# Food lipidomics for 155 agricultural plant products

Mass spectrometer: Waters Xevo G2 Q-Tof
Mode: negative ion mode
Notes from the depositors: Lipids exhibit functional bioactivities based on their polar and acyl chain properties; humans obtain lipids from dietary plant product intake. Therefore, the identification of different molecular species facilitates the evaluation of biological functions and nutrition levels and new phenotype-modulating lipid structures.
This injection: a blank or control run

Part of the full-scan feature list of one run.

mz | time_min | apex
189.859 | 6.86 | 2.2e2
136.048 | 6.87 | 2.9e2
263.892 | 6.87 | 1.4e2
322.710 | 6.88 | 3.9e2
119.946 | 6.88 | 2.2e2
199.802 | 6.88 | 2.2e2
181.937 | 6.88 | 2.2e2
669.444 | 6.88 | 1.6e2
124.051 | 6.88 | 2.2e2
318.720 | 6.89 | 3.1e2
110.039 | 6.89 | 1.6e2
671.463 | 6.89 | 4.3e2
144.055 | 6.90 | 4.8e2
148.050 | 6.90 | 2.6e2
146.881 | 6.90 | 2.4e2
107.024 | 6.90 | 4.1e2
139.006 | 6.90 | 2.0e2
134.040 | 6.91 | 2.2e2
194.932 | 6.91 | 1.3e2
160.841 | 6.91 | 1.3e2
106.038 | 6.91 | 1.6e2
181.942 | 6.93 | 4.7e2
195.814 | 6.93 | 4.3e2
182.836 | 6.93 | 2.9e2
100.931 | 6.93 | 2.0e2
191.021 | 6.93 | 4.5e2
324.715 | 6.93 | 3.1e2
123.055 | 6.93 | 2.4e2
288.754 | 6.95 | 2.1e2
189.861 | 6.95 | 3.7e2
199.803 | 6.96 | 3.5e2
261.896 | 6.96 | 2.8e2
191.018 | 6.96 | 2.6e2
318.716 | 6.96 | 2.4e2
136.053 | 6.96 | 2.0e2
245.946 | 6.96 | 1.3e2
255.821 | 6.97 | 4.4e2
121.038 | 6.97 | 2.4e2
134.039 | 6.97 | 2.2e2
695.480 | 6.97 | 2.1e2
146.878 | 6.97 | 1.7e2
146.966 | 6.97 | 5.0e2
299.865 | 6.97 | 1.9e2
162.837 | 6.97 | 1.8e2
138.015 | 6.98 | 4.2e2
107.025 | 6.98 | 2.3e2
432.629 | 6.99 | 2.1e2
261.893 | 6.99 | 3.2e2
158.973 | 6.99 | 1.2e2
110.039 | 7.00 | 3.2e2
221.846 | 7.00 | 2.8e2
139.006 | 7.00 | 1.2e2
166.834 | 7.01 | 1.6e2
257.820 | 7.01 | 3.8e2
130.995 | 7.01 | 1.5e2
127.054 | 7.01 | 1.3e2
137.039 | 7.01 | 3.1e2
160.843 | 7.02 | 3.0e2
160.051 | 7.02 | 2.0e2
157.931 | 7.02 | 3.4e2
120.056 | 7.02 | 1.4e2
121.042 | 7.03 | 1.7e2
255.824 | 7.03 | 2.5e2
134.036 | 7.03 | 1.7e2
158.979 | 7.03 | 1.7e2
231.932 | 7.04 | 4.4e2
181.940 | 7.04 | 2.8e2
162.840 | 7.04 | 1.9e2
156.895 | 7.04 | 1.3e2
148.052 | 7.05 | 1.9e2
243.901 | 7.05 | 3.1e2
286.757 | 7.05 | 2.5e2
255.819 | 7.06 | 2.2e2
320.715 | 7.07 | 5.4e2
300.200 | 7.07 | 2.1e2
357.877 | 7.08 | 2.2e2
320.720 | 7.08 | 5.3e2
318.722 | 7.08 | 3.1e2
240.869 | 7.08 | 1.9e2
199.804 | 7.09 | 4.7e2
162.895 | 7.09 | 3.2e2
671.477 | 7.10 | 2.6e2
146.878 | 7.10 | 1.9e2
137.039 | 7.10 | 1.8e2
324.711 | 7.10 | 3.6e2
139.009 | 7.10 | 2.4e2
123.058 | 7.10 | 3.5e2
148.050 | 7.10 | 2.4e2
121.029 | 7.10 | 1.7e2
669.446 | 7.10 | 1.3e2
166.835 | 7.11 | 2.4e2
169.876 | 7.11 | 1.6e2
288.757 | 7.11 | 2.1e2
261.895 | 7.12 | 3.1e2
127.051 | 7.12 | 1.2e2
191.017 | 7.12 | 1.8e2
107.024 | 7.12 | 1.5e2
181.941 | 7.13 | 2.6e2
318.716 | 7.13 | 2.4e2
142.882 | 7.14 | 5.6e2
